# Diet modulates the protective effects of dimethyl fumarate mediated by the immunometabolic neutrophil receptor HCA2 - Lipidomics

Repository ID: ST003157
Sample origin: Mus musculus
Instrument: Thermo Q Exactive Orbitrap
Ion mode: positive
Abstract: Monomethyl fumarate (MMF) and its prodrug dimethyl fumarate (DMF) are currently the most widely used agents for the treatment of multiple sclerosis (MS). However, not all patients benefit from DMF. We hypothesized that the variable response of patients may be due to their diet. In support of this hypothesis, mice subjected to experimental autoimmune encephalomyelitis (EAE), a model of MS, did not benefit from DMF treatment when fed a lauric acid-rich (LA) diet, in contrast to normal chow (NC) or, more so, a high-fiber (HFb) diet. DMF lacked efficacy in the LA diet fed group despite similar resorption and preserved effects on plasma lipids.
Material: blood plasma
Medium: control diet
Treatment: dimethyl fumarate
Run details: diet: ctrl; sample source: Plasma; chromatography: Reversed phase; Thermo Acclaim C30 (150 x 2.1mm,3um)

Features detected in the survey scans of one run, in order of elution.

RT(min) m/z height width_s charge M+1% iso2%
1.56 641.4117 3.9e5 12 - - -
1.56 692.2091 3.6e5 10 - - -
1.56 775.4859 2.9e5 10 - - -
1.56 582.7111 2.8e5 10 - - -
1.56 375.0154 2.4e5 10 - - -
1.56 683.0638 2.1e5 30 - - -
1.56 888.0664 2.0e5 12 - - -
1.60 512.3316 3.4e6 10 1 21 -
1.60 501.2858 2.1e6 10 1 32 -
1.60 302.1478 1.5e6 12 - - -
1.60 389.1551 1.1e6 16 - - -
1.60 369.2012 9.7e5 14 1 22 -
1.60 302.0173 9.5e5 24 - - -
1.60 820.5204 8.0e5 10 2 99 -
1.60 350.1474 7.4e5 10 - - -
1.60 335.1467 7.2e5 10 - - -
1.60 843.0361 6.3e5 16 2 89 -
1.60 871.3354 6.2e5 12 - - -
1.60 456.3289 6.2e5 10 - - -
1.60 439.2747 5.3e5 12 - - -
1.60 771.4820 4.6e5 14 1 38 -
1.60 464.2801 3.3e5 10 - - -
1.60 981.1682 3.0e5 15 - - -
1.60 705.0460 2.7e5 32 - - -
1.60 698.0253 2.7e5 43 - - -
1.60 1034.0798 2.6e5 19 - - -
1.60 816.5080 2.5e5 14 - - -
1.63 353.2272 2.9e6 17 1 23 -
1.63 289.1050 1.3e6 12 - - -
1.63 605.1224 7.1e5 11 1 23 -
1.63 587.1514 6.3e5 11 - - -
1.63 534.3147 5.5e5 14 - - -
1.63 739.3406 3.3e5 15 1 52 -
1.63 612.3957 2.8e5 14 - - -
1.63 518.3198 2.7e5 14 - - -
1.63 755.4841 2.4e5 17 - - -
1.63 458.3444 2.0e5 9 - - -
1.63 597.0513 1.9e5 12 - - -
1.68 582.1960 3.3e6 14 1 22 86
1.68 316.1633 1.3e6 12 1 26 -
1.68 586.1898 9.0e5 14 1 35 -
1.68 368.2769 7.6e5 12 - - -
1.68 603.1248 7.0e5 11 - - -
1.68 589.1480 6.5e5 11 - - -
1.68 734.3853 5.1e5 12 1 58 -
1.68 620.1697 4.6e5 14 - - -
1.68 349.0148 4.3e5 28 - - -
1.68 270.3136 3.7e5 12 - - -
1.68 697.4446 3.1e5 19 - - -
1.68 618.1726 3.1e5 12 - - -
1.68 741.9919 2.5e5 31 - - -
1.68 974.1479 2.3e5 23 - - -
1.68 777.2960 2.0e5 11 - - -
1.68 566.3204 1.9e5 13 - - -
1.72 761.3223 6.3e5 13 1 56 41
1.72 344.2768 6.0e5 11 - - -
1.72 611.3122 4.6e5 11 - - -
1.72 584.3303 3.8e5 17 - - -
1.72 756.3672 3.3e5 11 - - -
1.72 769.4435 3.1e5 19 - - -
1.72 303.1204 3.0e5 12 - - -
1.72 877.5548 2.9e5 25 - - -
1.72 583.2505 2.9e5 13 - - -
1.72 797.2982 2.7e5 13 - - -
1.72 856.0426 2.6e5 16 - - -
1.72 845.8586 2.4e5 15 - - -
1.75 409.2528 1.7e6 13 1 31 -
1.75 425.2265 1.3e6 13 1 27 -
1.75 753.4712 8.5e5 22 - - -
1.75 513.2744 5.4e5 10 1 35 -
1.75 536.3312 4.3e5 23 1 37 -
1.75 905.2302 3.0e5 11 - - -
1.75 833.5277 2.8e5 37 2 66 -
1.75 720.0094 2.6e5 39 - - -
1.75 351.2501 2.3e5 17 - - -
1.75 679.7699 2.1e5 23 3 85 -
1.75 412.3024 1.9e5 13 - - -
1.79 676.1946 2.2e6 13 1 31 44
1.79 358.1982 1.3e6 10 1 22 -
1.79 379.1274 1.0e6 10 - - -
1.79 411.2686 4.8e5 15 - - -
1.79 878.5625 3.7e5 21 2 88 -
1.79 560.3304 3.6e5 26 - - -
1.79 549.3314 3.2e5 9 - - -
1.79 712.1710 2.8e5 13 - - -
1.79 621.0690 2.5e5 21 - - -
1.79 682.0593 2.5e5 42 - - -
1.79 705.3116 2.1e5 12 - - -
1.79 679.1532 1.9e5 7 - - -
1.81 674.1976 1.5e6 13 1 29 -
1.81 540.3618 6.7e5 13 1 35 -
1.81 703.3146 3.4e5 11 - - -
1.81 853.3231 2.5e5 14 1 48 -
1.81 680.1892 2.3e5 13 - - -
1.81 636.1606 2.1e5 14 - - -
1.81 636.0795 2.0e5 31 - - -
1.81 665.0955 1.9e5 31 3 142 -
1.85 304.2972 1.3e6 13 1 24 -
1.85 394.2919 5.5e5 11 - - -
1.85 848.3686 3.8e5 11 1 42 68
1.85 704.0421 3.6e5 46 - - -
1.85 901.0765 2.7e5 21 - - -
1.85 596.2725 2.2e5 11 - - -
1.87 370.2921 2.0e6 11 1 24 -
1.87 337.2319 5.2e5 11 1 19 -
1.87 490.2890 3.5e5 12 1 29 -
1.87 768.4966 2.0e5 30 2 60 -
1.90 679.4345 6.8e5 31 1 45 -
1.90 523.2772 2.2e5 10 - - -
1.90 635.7449 2.1e5 28 - - -
1.90 438.3178 1.9e5 10 - - -
1.93 922.5888 2.7e5 21 - - -
1.93 726.0231 2.3e5 41 - - -
1.93 650.4193 2.2e5 18 - - -
1.93 763.9732 1.9e5 33 - - -
1.96 335.2165 3.2e6 12 1 20 -
1.96 351.1903 1.6e6 10 1 17 7
1.96 768.1970 9.2e5 12 1 32 67
1.96 396.3078 8.0e5 12 1 24 -
1.96 766.1998 5.6e5 12 1 33 -
1.96 277.2140 4.5e5 12 - - -
1.96 857.0504 4.4e5 25 - - -
1.96 413.2841 4.0e5 12 - - -
1.96 835.0374 3.0e5 19 - - -
1.96 790.5104 2.7e5 19 2 60 -
1.96 772.1917 2.6e5 10 - - -
1.96 415.2018 2.6e5 9 - - -
1.96 414.3180 2.5e5 11 - - -
1.96 813.0250 2.4e5 18 2 79 -
1.96 593.3018 2.2e5 10 - - -
1.96 307.1854 2.2e5 15 - - -
1.98 439.2744 2.3e6 10 1 27 -
1.98 347.0144 2.1e5 12 - - -
2.02 298.3445 1.2e6 12 1 20 -
2.07 492.3055 1.1e6 15 1 31 -
2.07 389.9704 3.4e5 34 - - -
2.07 440.3340 2.6e5 10 - - -
2.07 478.3183 2.4e5 9 - - -
2.07 321.2392 1.9e5 12 - - -
2.10 305.2455 4.6e5 11 1 20 -
2.10 536.3318 3.4e5 14 - - -
2.10 514.2884 2.8e5 16 - - -
2.10 446.3236 2.1e5 8 - - -
2.10 716.3761 2.0e5 10 - - -
2.15 567.3246 1.2e6 11 1 20 -
2.15 588.3028 4.9e5 11 1 28 -
2.15 422.3240 4.8e5 11 - - -
2.15 860.2012 2.7e5 14 - - -
2.15 896.5533 2.4e5 12 - - -
2.15 864.1989 2.4e5 7 - - -
2.15 927.5692 2.2e5 9 - - -
2.15 454.1708 2.1e5 17 - - -
2.19 455.2702 6.0e6 11 1 32 -
2.19 564.3032 3.5e6 11 1 31 -
2.19 372.3087 2.4e6 11 1 22 -
2.19 394.3292 1.6e6 13 1 29 -
2.19 580.2769 9.7e5 13 1 35 -
2.19 505.2299 9.0e5 11 1 36 -
2.19 892.5567 5.3e5 15 - - -
2.19 524.3110 5.1e5 11 - - -
2.19 836.5140 3.4e5 14 - - -
2.19 825.7609 2.8e5 14 - - -
2.19 525.2943 2.7e5 9 - - -
2.19 788.9927 2.6e5 10 - - -
2.19 857.5562 2.1e5 30 - - -
2.19 1050.3909 1.9e5 9 - - -
2.21 902.5531 4.3e5 16 - - -
2.21 831.5190 3.6e5 12 - - -
2.21 837.2712 2.5e5 10 - - -
2.25 540.3032 5.3e6 13 1 28 -
2.25 481.2298 1.5e6 11 1 22 -
2.25 556.2772 1.1e6 13 1 30 -
2.25 500.3108 8.4e5 13 - - -
2.25 902.3030 3.9e5 10 - - -
2.25 866.5376 3.9e5 10 - - -
2.25 846.5301 3.6e5 10 - - -
2.25 904.8969 3.6e5 15 - - -
2.25 361.2714 3.2e5 13 - - -
2.25 991.1099 2.7e5 10 - - -
2.25 919.2385 2.6e5 12 3 191 -
2.25 1007.2885 2.4e5 14 - - -
2.25 913.3088 2.1e5 13 - - -
2.28 490.2877 2.5e6 9 1 23 -
2.28 739.4928 1.8e6 15 1 45 -
2.28 959.0983 4.3e5 11 - - -
2.28 962.5912 3.9e5 8 - - -
2.28 744.7174 3.5e5 13 - - -
2.28 837.0195 3.3e5 14 - - -
2.28 1138.6957 3.2e5 14 - - -
2.28 832.5196 3.1e5 8 - - -
2.28 781.4877 3.0e5 10 - - -
2.28 987.2789 2.3e5 10 - - -
2.28 777.4846 2.3e5 10 - - -
2.28 915.5747 2.1e5 12 - - -
2.32 398.3242 2.4e6 10 - - -
2.32 603.2896 1.2e6 10 - - -
2.32 471.2645 7.9e5 13 - - -
2.32 431.2143 7.5e5 9 - - -
2.32 450.2951 6.0e5 9 - - -
2.32 506.2618 6.0e5 9 - - -
